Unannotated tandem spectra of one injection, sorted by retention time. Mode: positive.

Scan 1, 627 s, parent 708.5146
large	495.269 551.329 607.396 608.394 663.455
medium	439.202 496.271 497.276 552.334 609.403 643.524 664.460 665.458

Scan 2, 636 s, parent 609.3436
large	609.343
medium	607.526

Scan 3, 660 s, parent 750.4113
large	709.384 710.384 711.381
medium	712.379 713.396

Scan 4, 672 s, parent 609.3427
large	609.342
small	158.962 268.302 283.257

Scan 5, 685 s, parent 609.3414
large	609.343
small	216.922 283.263

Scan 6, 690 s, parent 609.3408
large	609.342
medium	158.963
small	80.949 132.986

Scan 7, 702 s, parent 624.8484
large	622.030
medium	540.008 558.019 623.032
small	226.952 393.972 475.991 477.990

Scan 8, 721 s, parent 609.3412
large	609.340
small	90.977 158.966 218.924

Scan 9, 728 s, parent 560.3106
large	560.309
medium	133.087 184.889 218.916 425.396 531.318 537.287 557.307 557.643
small	82.946

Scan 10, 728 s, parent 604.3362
large	604.337
medium	581.318 581.653 600.988 601.332
small	130.156 133.087 144.078 158.964 188.100 206.900 216.920 284.814 537.306 538.294 552.295 557.642 581.988 601.669 602.010 602.825

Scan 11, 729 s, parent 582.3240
large	582.322
medium	133.087 177.115 184.890 249.914 513.289 513.611 527.956 537.292 549.329 557.307 557.644 561.974 580.810
small	562.303

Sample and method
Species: Homo sapiens
MS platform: impact
Run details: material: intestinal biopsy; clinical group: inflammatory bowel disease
